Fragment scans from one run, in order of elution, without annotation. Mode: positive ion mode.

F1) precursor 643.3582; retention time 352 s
(643.352 0.123); (639.384 0.066); (636.422 0.066); (636.384 0.063); (610.374 0.072); (606.322 0.063); (545.816 0.069); (535.282 0.084); (532.981 0.081); (532.640 0.075); (476.855 0.060); (389.291 0.069); (344.213 0.081); (336.165 0.060); (333.166 0.081); (331.167 0.063); (317.707 0.063); (277.087 0.063); (265.172 0.066); (254.216 0.222); (254.142 0.075); (253.212 1.000); (243.161 0.078); (232.128 0.072); (228.205 0.213); (227.199 0.606); (223.139 0.072); (221.139 0.066); (183.048 0.075); (177.112 0.063); (155.061 0.075); (133.084 0.135); (133.064 0.063); (131.074 0.060); (121.099 0.060); (114.088 0.060)

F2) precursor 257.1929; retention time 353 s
(255.202 0.323); (241.233 0.323); (237.213 0.339); (227.138 0.807); (219.215 0.274); (219.177 0.387); (213.126 0.355); (213.092 0.355); (212.118 0.323); (209.133 0.403); (198.968 0.613); (197.099 0.678); (190.863 0.339); (187.167 0.274); (187.102 0.323); (185.128 0.371); (184.123 0.339); (173.147 0.339); (171.079 0.387); (167.085 0.307); (163.145 0.323); (159.137 1.000); (158.069 0.436); (152.060 0.307); (141.070 0.323); (139.114 0.307); (133.089 0.371); (132.111 0.403); (131.108 0.355); (128.061 0.371); (125.124 0.339); (125.096 0.355); (116.984 0.307); (109.097 0.629); (104.076 0.323); (103.073 0.629)

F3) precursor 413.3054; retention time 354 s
(413.299 0.083); (411.803 0.030); (411.302 0.040); (411.266 0.025); (410.796 0.025); (369.185 0.023); (351.171 0.043); (255.231 0.033); (252.241 0.036); (231.175 0.036); (204.108 0.104); (203.101 0.484); (189.016 0.036); (188.096 0.036); (187.100 0.036); (186.091 0.053); (185.091 1.000); (175.110 0.078); (171.092 0.035); (157.094 0.033); (155.080 0.070); (151.147 0.035); (151.106 0.046); (137.131 0.036); (137.098 0.033); (127.082 0.031); (126.076 0.159); (125.071 0.033); (117.068 0.040); (116.070 0.038); (115.084 0.036); (114.057 0.036); (106.053 0.033)

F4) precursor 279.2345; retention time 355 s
(279.231 1.000); (262.223 0.083); (261.220 0.102); (237.806 0.079); (223.174 0.096); (223.065 0.079); (209.152 0.294); (193.108 0.086); (187.146 0.287); (184.042 0.086); (183.140 0.083); (181.119 0.106); (179.142 0.188); (177.160 0.102); (177.125 0.122); (173.130 0.267); (163.150 0.096); (163.109 0.102); (161.127 0.122); (159.119 0.096); (152.080 0.079); (151.150 0.214); (151.110 0.083); (149.132 0.168); (145.103 0.122); (141.086 0.079); (137.132 0.327); (137.093 0.083); (135.114 0.116); (123.117 0.383); (121.100 0.083); (119.091 0.086); (111.120 0.079); (109.099 0.396); (109.061 0.158); (95.083 0.132)

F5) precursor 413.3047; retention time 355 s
(411.353 0.036); (411.197 0.032); (410.762 0.037); (410.266 0.059); (397.263 0.042); (355.155 0.025); (355.117 0.036); (342.261 0.032); (276.205 0.044); (260.203 0.032); (248.087 0.039); (245.131 0.039); (243.152 0.036); (241.885 0.042); (213.167 0.039); (205.103 0.054); (204.099 0.037); (203.102 0.235); (195.103 0.039); (186.160 0.032); (186.094 0.063); (185.091 1.000); (175.106 0.041); (171.001 0.034); (159.120 0.032); (156.088 0.037); (155.079 0.093); (147.117 0.036); (126.078 0.051); (125.067 0.039); (124.086 0.041); (123.100 0.037); (111.089 0.039); (102.057 0.042); (100.073 0.037)

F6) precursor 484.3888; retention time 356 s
(482.322 0.059); (468.356 0.249); (467.355 1.000); (423.323 0.054); (379.300 0.112); (328.195 0.063); (327.200 0.205); (311.181 0.049); (307.192 0.051); (285.275 0.051); (284.180 0.063); (274.245 0.081); (273.240 0.137); (263.165 0.051); (263.088 0.049); (254.146 0.061); (253.192 0.051); (231.223 0.051); (230.219 0.129); (221.139 0.112); (213.185 0.061); (197.996 0.051); (192.148 0.051); (189.159 0.049); (185.187 0.098); (178.123 0.059); (177.111 0.276); (175.144 0.049); (163.074 0.051); (142.111 0.049); (141.162 0.085); (141.111 0.183); (135.048 0.051); (133.085 0.129); (117.087 0.061); (112.093 0.068)

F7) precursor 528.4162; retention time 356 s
(528.409 0.627); (526.322 0.076); (525.355 0.067); (513.383 0.064); (512.383 0.167); (511.383 1.000); (510.358 0.106); (510.259 0.067); (485.845 0.073); (471.296 0.076); (463.290 0.070); (456.366 0.073); (405.328 0.061); (372.219 0.061); (371.224 0.158); (367.131 0.073); (357.234 0.067); (354.125 0.061); (327.211 0.070); (305.247 0.064); (298.254 0.061); (296.252 0.061); (273.240 0.146); (265.166 0.124); (264.134 0.061); (230.219 0.148); (229.215 0.164); (226.157 0.067); (221.137 0.115); (217.133 0.073); (177.110 0.112); (164.074 0.064); (141.163 0.061); (141.115 0.064); (135.101 0.061); (133.084 0.103)

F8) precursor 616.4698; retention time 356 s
(616.463 1.000); (613.845 0.061); (610.961 0.071); (600.435 0.224); (599.430 0.270); (588.343 0.061); (459.274 0.138); (440.816 0.058); (353.204 0.061); (350.348 0.061); (331.167 0.080); (322.346 0.064); (311.293 0.058); (307.258 0.064); (296.146 0.058); (283.174 0.120); (274.236 0.064); (266.261 0.083); (266.170 0.058); (265.163 0.092); (255.237 0.071); (248.256 0.058); (233.156 0.058); (231.115 0.064); (229.212 0.058); (227.198 0.095); (226.220 0.068); (221.137 0.120); (195.114 0.058); (177.104 0.061); (175.091 0.058); (133.083 0.058); (121.037 0.071); (117.094 0.064); (105.064 0.064); (95.052 0.083)

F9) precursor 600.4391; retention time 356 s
(600.431 0.261); (598.397 0.064); (584.401 0.204); (583.400 0.529); (563.416 0.067); (555.408 0.070); (413.248 0.067); (401.220 0.070); (389.295 0.064); (379.329 0.076); (371.230 0.067); (317.281 0.067); (283.180 0.096); (273.249 0.188); (265.167 0.067); (261.101 0.070); (256.137 0.064); (255.247 0.064); (234.177 0.061); (233.129 0.127); (229.215 0.067); (228.202 0.166); (227.200 1.000); (221.139 0.089); (202.093 0.070); (195.130 0.061); (189.113 0.061); (183.110 0.073); (177.111 0.201); (163.080 0.067); (160.992 0.073); (157.123 0.080); (150.130 0.080); (146.099 0.080); (133.085 0.191); (117.091 0.080)

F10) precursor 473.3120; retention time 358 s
(473.306 1.000); (471.310 0.074); (455.301 0.050); (428.156 0.083); (426.283 0.045); (397.212 0.043); (387.172 0.045); (367.139 0.068); (353.142 0.052); (351.190 0.047); (349.191 0.034); (348.166 0.045); (323.198 0.052); (288.032 0.045); (282.281 0.043); (265.179 0.050); (249.188 0.043); (225.972 0.043); (159.120 0.043); (158.069 0.043); (150.059 0.043); (149.094 0.102); (149.065 0.054); (147.120 0.043); (143.103 0.052); (142.052 0.056); (131.083 0.043)

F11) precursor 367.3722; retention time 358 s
(367.368 1.000); (365.348 0.092); (365.228 0.088); (365.195 0.124); (365.135 0.808); (349.137 0.076); (323.310 0.108); (322.309 0.144); (279.230 0.096); (223.207 0.076); (211.207 0.076); (197.186 0.076); (192.148 0.088); (138.988 0.088); (133.084 0.080)

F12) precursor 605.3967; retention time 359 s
(603.415 1.000); (602.395 0.473); (587.414 0.273); (585.406 0.455); (551.793 0.418); (526.246 0.345); (524.341 0.364); (507.538 0.436); (495.056 0.364); (475.107 0.364); (448.223 0.382); (428.267 0.382); (405.221 0.636); (399.240 0.400); (384.205 0.364); (367.143 0.527); (365.131 0.618); (352.791 0.455); (349.185 0.382); (347.160 0.400); (334.151 0.327); (333.147 0.309); (332.236 0.364); (309.129 0.364); (308.232 0.455); (295.216 0.582); (291.199 0.345); (261.113 0.291); (234.153 0.345); (228.200 0.327); (227.196 0.964); (221.132 0.327); (199.136 0.418); (168.104 0.436); (165.053 0.400); (133.084 0.400)

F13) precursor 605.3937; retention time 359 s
(605.385 1.000); (603.409 0.428); (597.380 0.043); (596.879 0.037); (589.374 0.037); (587.343 0.037); (566.350 0.037); (495.781 0.037); (405.214 0.048); (393.263 0.039); (372.303 0.041); (365.115 0.037); (351.149 0.041); (350.862 0.048); (338.103 0.045); (337.100 0.067); (334.144 0.045); (333.137 0.060); (325.278 0.043); (310.273 0.035); (293.204 0.074); (245.131 0.039); (235.137 0.039); (230.148 0.039); (228.207 0.039); (227.210 0.082); (221.148 0.041); (219.059 0.043); (214.115 0.041); (211.207 0.035); (203.120 0.035); (179.091 0.037); (175.141 0.045); (141.091 0.050); (139.110 0.037); (133.087 0.048)

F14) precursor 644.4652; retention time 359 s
(644.460 0.743); (642.361 0.102); (641.427 0.072); (640.959 0.066); (629.442 0.102); (628.439 0.215); (627.433 0.901); (626.350 0.066); (594.348 0.090); (455.857 0.066); (434.303 0.069); (433.333 0.066); (423.369 0.069); (379.116 0.102); (355.207 0.102); (338.106 0.113); (337.103 0.573); (336.872 0.075); (335.243 0.063); (334.147 0.215); (333.144 0.633); (331.182 0.069); (311.735 0.084); (296.095 0.063); (274.140 0.069); (254.209 0.066); (253.213 0.158); (233.141 0.063); (228.200 0.272); (228.147 0.066); (227.199 1.000); (163.090 0.063); (149.060 0.066); (145.079 0.084); (133.084 0.137); (90.993 0.063)

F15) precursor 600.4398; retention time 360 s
(598.447 0.234); (598.349 0.055); (597.342 0.062); (595.022 0.060); (590.598 0.053); (585.398 0.091); (584.404 0.095); (583.400 0.544); (582.437 0.093); (581.421 0.157); (566.928 0.062); (565.386 0.076); (390.288 0.053); (371.277 0.067); (359.190 0.062); (334.147 0.076); (333.147 0.391); (329.743 0.053); (323.341 0.053); (297.084 0.053); (291.189 0.160); (289.174 0.057); (287.105 0.064); (262.134 0.067); (239.151 0.062); (235.125 0.103); (228.204 0.205); (227.199 1.000); (223.160 0.055); (215.160 0.162); (189.112 0.105); (177.113 0.053); (175.135 0.060); (160.997 0.060); (157.121 0.112); (95.085 0.055)

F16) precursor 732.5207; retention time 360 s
(732.511 1.000); (726.939 0.065); (725.437 0.065); (723.815 0.062); (717.490 0.073); (716.490 0.181); (715.487 0.398); (712.934 0.062); (692.799 0.071); (632.836 0.065); (485.214 0.062); (415.287 0.062); (399.234 0.096); (393.257 0.085); (383.223 0.068); (304.165 0.062); (293.116 0.059); (287.148 0.062); (266.164 0.085); (255.230 0.082); (234.144 0.062); (233.089 0.059); (228.202 0.172); (227.198 0.480); (221.068 0.062); (211.094 0.065); (202.144 0.059); (199.133 0.079); (196.118 0.073); (174.156 0.065); (145.079 0.068); (143.932 0.065); (133.083 0.090); (125.102 0.059); (123.116 0.062); (101.060 0.059)

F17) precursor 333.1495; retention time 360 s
(331.266 0.106); (331.225 0.182); (331.184 0.112); (319.083 0.141); (313.183 0.100); (307.704 0.159); (281.220 0.124); (253.216 0.124); (242.111 0.288); (215.186 0.129); (205.048 0.135); (151.091 0.147); (150.064 0.124); (149.057 1.000); (143.003 0.159); (129.071 0.141); (125.098 0.112); (119.081 0.112); (117.072 0.159); (113.059 0.112); (110.075 0.112); (106.036 0.118); (105.032 0.347); (99.079 0.141); (99.053 0.135)

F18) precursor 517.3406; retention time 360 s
(517.334 1.000); (515.334 0.058); (508.854 0.040); (483.284 0.070); (481.249 0.044); (476.850 0.042); (455.760 0.052); (367.797 0.038); (363.232 0.038); (342.651 0.048); (338.197 0.038); (321.167 0.046); (315.202 0.042); (307.032 0.044); (304.192 0.038); (295.223 0.042); (279.126 0.042); (276.171 0.038); (275.135 0.038); (245.140 0.038); (236.125 0.048); (231.202 0.052); (229.208 0.074); (229.121 0.042); (228.203 0.052); (228.138 0.038); (178.112 0.044); (177.101 0.046); (162.101 0.044); (150.066 0.042); (129.069 0.044); (117.091 0.040)

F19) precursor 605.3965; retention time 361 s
(603.549 0.068); (603.406 1.000); (585.401 0.061); (572.427 0.079); (562.356 0.065); (561.366 0.212); (485.337 0.072); (443.262 0.054); (431.255 0.086); (421.746 0.072); (406.205 0.076); (405.209 0.133); (397.239 0.079); (385.218 0.068); (379.184 0.072); (365.141 0.054); (338.110 0.065); (337.693 0.076); (323.141 0.076); (297.200 0.068); (295.178 0.097); (291.083 0.079); (280.144 0.086); (257.248 0.086); (231.120 0.076); (228.199 0.173); (227.202 0.076); (221.082 0.086); (219.115 0.094); (203.058 0.068); (199.119 0.068); (188.102 0.076); (149.052 0.047); (117.091 0.097); (111.045 0.097)

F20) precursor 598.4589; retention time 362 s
(598.452 0.811); (589.417 0.105); (588.931 0.084); (584.409 0.199); (583.405 0.692); (582.418 0.095); (581.428 0.236); (579.140 0.206); (578.130 0.098); (577.136 0.182); (501.962 0.081); (501.602 0.084); (467.364 0.081); (459.283 0.101); (389.281 0.084); (367.269 0.098); (319.207 0.125); (295.174 0.135); (291.224 0.078); (273.205 0.213); (253.132 0.078); (251.179 0.078); (233.179 0.078); (232.131 0.078); (228.200 0.243); (227.199 1.000); (216.162 0.105); (215.164 0.216); (195.119 0.115); (187.078 0.084); (177.112 0.179); (175.129 0.112); (157.120 0.446); (155.096 0.084); (149.022 0.098); (133.087 0.149)

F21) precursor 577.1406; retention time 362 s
(575.294 0.349); (533.319 0.204); (498.398 0.223); (486.445 0.204); (478.784 0.184); (459.267 0.184); (411.169 0.184); (386.093 0.175); (385.090 0.427); (377.195 0.223); (342.062 0.340); (341.068 0.330); (313.063 0.223); (303.063 0.194); (300.262 0.214); (298.233 0.194); (292.150 0.204); (277.210 0.223); (245.140 0.175); (243.145 0.223); (229.142 0.184); (227.133 0.204); (226.214 0.223); (219.071 0.184); (214.802 0.204); (196.145 0.184); (193.053 0.689); (183.099 0.252); (159.138 0.223); (157.120 0.524); (149.024 1.000); (141.129 0.194); (141.110 0.184); (135.110 0.214); (133.085 0.194); (125.067 0.204)

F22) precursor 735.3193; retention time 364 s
(732.505 0.094); (715.481 0.118); (412.169 0.088); (411.167 0.226); (393.258 0.098); (393.161 0.118); (381.109 0.125); (380.119 0.091); (377.197 0.242); (343.148 0.111); (333.207 0.091); (332.218 0.374); (331.214 1.000); (329.205 0.101); (315.204 0.115); (314.210 0.138); (313.204 0.788); (305.199 0.411); (298.237 0.145); (297.242 0.280); (288.192 0.253); (287.189 0.535); (276.152 0.094); (269.177 0.286); (261.173 0.468); (259.158 0.115); (255.226 0.118); (252.184 0.084); (244.165 0.152); (243.161 0.987); (241.147 0.162); (227.197 0.172); (225.150 0.417); (223.135 0.202); (210.127 0.088); (163.072 0.088)

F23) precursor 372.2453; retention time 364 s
(370.366 0.215); (354.329 0.082); (352.193 0.082); (341.027 0.090); (333.686 0.074); (318.015 0.074); (308.305 0.074); (297.037 0.113); (295.032 0.074); (293.020 0.082); (276.262 0.109); (275.257 1.000); (273.265 0.078); (268.264 0.125); (246.109 0.078); (229.007 0.082); (214.219 0.074); (205.040 0.074); (193.150 0.078); (188.028 0.074); (187.032 0.285); (165.050 0.082); (164.074 0.156); (163.073 0.516); (150.983 0.145); (108.074 0.105); (107.070 0.500); (105.033 0.496)

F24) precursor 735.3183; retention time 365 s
(735.311 1.000); (636.422 0.043); (539.270 0.055); (411.170 0.123); (395.134 0.043); (393.164 0.076); (377.195 0.078); (349.223 0.101); (332.220 0.124); (331.215 0.465); (314.213 0.044); (313.206 0.234); (306.207 0.059); (305.200 0.073); (298.241 0.096); (297.237 0.144); (288.189 0.087); (287.187 0.394); (279.187 0.075); (271.181 0.044); (270.186 0.062); (269.177 0.304); (262.174 0.044); (261.172 0.359); (259.160 0.044); (255.231 0.053); (244.164 0.043); (244.157 0.050); (243.162 0.375); (241.147 0.099); (239.142 0.043); (227.198 0.066); (225.152 0.266); (223.135 0.087); (196.137 0.043); (133.087 0.046)

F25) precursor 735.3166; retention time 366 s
(735.307 1.000); (635.409 0.080); (468.237 0.072); (455.908 0.080); (426.249 0.080); (411.177 0.077); (401.236 0.072); (399.181 0.075); (393.228 0.115); (378.194 0.152); (378.145 0.075); (377.199 0.080); (365.266 0.072); (350.226 0.072); (338.230 0.069); (332.215 0.186); (331.215 0.441); (314.211 0.089); (313.205 0.152); (311.190 0.106); (305.198 0.138); (297.237 0.198); (291.172 0.069); (287.186 0.361); (270.181 0.069); (269.178 0.186); (261.172 0.175); (259.160 0.072); (243.164 0.292); (241.142 0.097); (225.155 0.112); (203.117 0.072); (181.034 0.075); (109.113 0.072); (105.032 0.092); (98.974 0.075)

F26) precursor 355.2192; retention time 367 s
(353.348 0.089); (353.251 0.057); (353.223 0.062); (313.301 0.040); (297.255 0.051); (276.256 0.076); (275.257 0.189); (265.104 0.054); (226.211 0.043); (213.222 0.054); (213.048 0.057); (209.186 0.062); (205.046 0.073); (187.023 0.043); (169.193 0.070); (169.010 0.057); (163.073 0.094); (159.118 0.070); (128.074 0.046); (127.147 0.057); (127.082 0.094); (126.932 0.059); (124.989 0.172); (108.074 0.067); (107.070 1.000); (105.033 0.054)

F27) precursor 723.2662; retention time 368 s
(721.462 0.034); (720.326 0.039); (707.471 0.056); (706.403 0.032); (598.271 0.035); (551.288 0.037); (533.310 0.039); (452.154 0.034); (399.174 0.037); (384.111 0.034); (383.109 0.080); (382.110 0.402); (381.110 1.000); (367.149 0.069); (366.141 0.244); (365.135 0.447); (355.209 0.031); (325.278 0.031); (311.286 0.031); (295.223 0.039); (293.286 0.031); (292.211 0.032); (263.211 0.034); (255.231 0.031); (247.199 0.032); (233.141 0.032); (227.199 0.035); (212.126 0.040); (208.161 0.039); (184.064 0.037); (165.073 0.043); (163.073 0.064); (137.058 0.035); (131.069 0.031); (125.058 0.035); (115.089 0.047)

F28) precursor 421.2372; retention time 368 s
(421.233 0.442); (406.297 0.030); (405.364 0.035); (403.237 0.030); (402.770 0.032); (367.218 0.031); (343.268 0.054); (342.267 0.276); (341.265 1.000); (337.240 0.024); (322.305 0.026); (321.288 0.054); (321.137 0.023); (320.303 0.030); (319.286 0.024); (255.218 0.027); (199.167 0.024); (183.102 0.030); (181.122 0.026); (154.099 0.026); (153.097 0.031); (151.098 0.031); (149.133 0.027); (137.133 0.033); (133.091 0.026); (105.036 0.027)

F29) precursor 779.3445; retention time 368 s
(779.335 0.699); (698.379 0.055); (664.906 0.048); (512.417 0.059); (456.198 0.055); (455.200 0.190); (443.204 0.116); (438.191 0.411); (437.185 0.696); (423.222 0.103); (422.223 0.133); (421.221 0.758); (377.270 0.055); (376.243 0.120); (375.240 0.439); (365.136 0.092); (357.233 0.336); (355.216 0.061); (343.269 0.089); (342.270 0.245); (341.265 1.000); (332.213 0.109); (331.214 0.458); (313.203 0.131); (305.196 0.074); (288.195 0.083); (287.187 0.271); (269.177 0.109); (262.174 0.052); (261.173 0.199); (255.233 0.050); (244.165 0.092); (243.163 0.164); (241.144 0.076); (225.152 0.066); (163.072 0.074)

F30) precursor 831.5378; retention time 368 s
(831.531 0.032); (829.532 0.034); (755.466 0.048); (455.199 0.029); (438.249 0.032); (437.191 0.036); (422.220 0.026); (421.221 0.515); (418.269 0.064); (417.265 0.182); (416.265 0.651); (414.336 0.027); (399.238 0.087); (375.238 0.046); (369.856 0.025); (357.230 0.039); (355.237 0.027); (342.269 0.055); (341.266 0.605); (338.316 0.050); (337.312 0.204); (336.310 1.000); (320.283 0.068); (319.283 0.429); (257.248 0.026); (255.221 0.040); (232.134 0.032); (227.200 0.050); (193.144 0.026); (173.158 0.024); (169.190 0.034); (163.923 0.024); (151.095 0.175); (133.084 0.070); (124.998 0.026); (117.092 0.049)

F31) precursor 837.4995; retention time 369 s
(761.484 0.057); (755.462 0.059); (443.203 0.144); (438.193 0.020); (437.187 0.038); (423.219 0.046); (422.222 0.117); (421.221 0.648); (419.264 0.021); (375.241 0.048); (357.234 0.063); (343.273 0.020); (342.270 0.231); (341.265 1.000); (337.315 0.027); (336.308 0.028); (331.213 0.024)

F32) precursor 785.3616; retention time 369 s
(783.350 0.039); (730.898 0.033); (457.200 0.052); (446.203 0.042); (445.200 0.144); (444.206 0.249); (443.203 1.000); (441.054 0.030); (423.216 0.038); (416.270 0.045); (399.268 0.030); (366.137 0.037); (365.129 0.030); (343.271 0.048); (342.266 0.105); (341.266 0.087); (336.312 0.046); (331.153 0.033); (319.214 0.031); (311.925 0.039); (309.181 0.030); (307.175 0.031); (289.197 0.034); (285.171 0.031); (274.187 0.030); (256.228 0.030); (254.224 0.034); (245.131 0.031); (227.196 0.048); (227.154 0.030); (209.154 0.030); (196.168 0.029); (153.067 0.034); (142.938 0.094); (136.108 0.029); (133.087 0.029)

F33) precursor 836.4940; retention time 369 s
(761.477 0.047); (757.471 0.023); (756.468 0.036); (755.464 0.068); (443.204 0.082); (437.186 0.038); (423.220 0.080); (422.225 0.156); (421.222 0.867); (417.268 0.043); (416.267 0.035); (375.240 0.026); (357.234 0.032); (343.274 0.030); (342.268 0.210); (341.265 1.000); (338.319 0.020); (337.312 0.042); (336.307 0.089); (319.283 0.026)

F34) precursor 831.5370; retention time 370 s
(756.464 0.024); (755.462 0.078); (679.426 0.024); (438.249 0.039); (437.185 0.079); (422.223 0.077); (421.221 0.686); (418.266 0.128); (417.271 0.179); (416.267 1.000); (401.239 0.026); (400.257 0.028); (400.229 0.027); (399.238 0.102); (375.242 0.037); (357.235 0.081); (342.267 0.042); (341.265 0.993); (338.318 0.031); (337.314 0.259); (336.310 0.943); (320.282 0.136); (319.283 0.559); (313.200 0.038); (287.188 0.027); (284.260 0.036); (265.180 0.030); (255.229 0.029); (233.174 0.043); (228.201 0.034); (227.198 0.087); (175.133 0.034); (153.153 0.023); (151.096 0.203); (134.093 0.023); (133.085 0.060)

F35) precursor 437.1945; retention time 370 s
(433.873 0.081); (422.220 0.085); (421.219 0.272); (404.340 0.081); (375.236 0.111); (359.230 0.077); (357.237 0.464); (347.204 0.085); (343.266 0.119); (342.268 0.204); (341.265 1.000); (341.055 0.081); (331.261 0.081); (285.134 0.085); (262.177 0.077); (261.172 0.085); (260.162 0.132); (259.155 0.085); (257.145 0.119); (256.073 0.085); (249.131 0.094); (243.156 0.187); (241.147 0.145); (227.127 0.098); (223.133 0.119); (221.115 0.081); (210.029 0.081); (199.102 0.094); (189.109 0.081); (183.105 0.098); (173.048 0.102); (161.092 0.085); (158.024 0.106); (121.005 0.081); (109.096 0.081); (101.016 0.094)

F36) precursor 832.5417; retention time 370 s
(830.541 0.055); (756.459 0.039); (755.460 0.065); (438.245 0.021); (437.189 0.058); (422.226 0.059); (421.221 0.559); (418.265 0.038); (417.271 0.071); (416.266 0.496); (399.242 0.037); (375.240 0.048); (357.235 0.043); (342.267 0.157); (341.265 1.000); (337.312 0.169); (336.309 0.521); (331.214 0.021); (320.287 0.034); (319.283 0.262); (227.200 0.026); (175.135 0.028); (152.097 0.034); (151.096 0.084); (133.087 0.047)

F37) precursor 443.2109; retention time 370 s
(443.205 1.000); (441.185 0.074); (440.194 0.070); (427.301 0.155); (422.346 0.067); (409.298 0.056); (365.344 0.056); (364.340 0.116); (363.327 0.077); (363.250 0.180); (362.256 0.046); (361.251 0.130); (355.255 0.067); (315.178 0.053); (251.121 0.081); (228.210 0.088); (217.080 0.077); (209.111 0.070); (195.058 0.074); (193.128 0.113); (189.167 0.067); (165.058 0.074); (142.932 0.070); (129.051 0.081); (105.068 0.099)

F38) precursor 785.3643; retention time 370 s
(707.456 0.066); (589.342 0.076); (580.883 0.072); (572.361 0.069); (457.157 0.079); (445.315 0.066); (445.196 0.097); (444.204 0.251); (443.205 1.000); (439.190 0.063); (423.234 0.069); (421.213 0.066); (416.258 0.113); (372.345 0.120); (371.314 0.066); (370.334 0.076); (367.209 0.069); (363.245 0.085); (349.229 0.076); (341.263 0.094); (340.347 0.082); (336.308 0.123); (319.280 0.126); (309.274 0.063); (256.099 0.085); (255.231 0.120); (251.096 0.076); (246.075 0.066); (227.199 0.116); (204.158 0.082); (157.100 0.085); (154.104 0.082); (144.087 0.066); (142.937 0.126); (129.051 0.069); (119.086 0.063)

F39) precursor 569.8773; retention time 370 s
(568.375 0.089); (567.317 0.208); (566.834 0.144); (563.222 0.093); (560.852 0.106); (546.290 0.093); (537.335 0.085); (473.816 0.085); (450.798 0.093); (428.786 0.110); (383.238 0.106); (376.249 0.085); (375.232 0.085); (367.157 0.089); (365.213 0.093); (357.248 0.102); (338.198 0.089); (333.185 0.110); (308.172 0.093); (269.026 0.093); (265.149 0.106); (244.213 0.093); (232.201 0.102); (228.201 0.280); (227.198 1.000); (227.121 0.093); (193.119 0.106); (175.101 0.089); (173.142 0.106); (164.079 0.097); (155.105 0.097); (151.093 0.085); (133.086 0.119); (111.045 0.110); (99.042 0.085)

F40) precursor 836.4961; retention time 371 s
(836.503 0.120); (761.477 0.050); (756.469 0.050); (755.464 0.060); (443.205 0.113); (438.197 0.021); (437.189 0.034); (423.221 0.074); (422.225 0.179); (421.221 0.905); (418.264 0.023); (417.264 0.029); (416.266 0.034); (375.238 0.030); (357.235 0.038); (343.270 0.035); (342.268 0.215); (341.265 1.000); (337.309 0.065); (336.309 0.068); (320.282 0.050); (319.285 0.046); (287.187 0.037)

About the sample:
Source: Homo sapiens
MS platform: maXis
Material: skin swab
Dataset: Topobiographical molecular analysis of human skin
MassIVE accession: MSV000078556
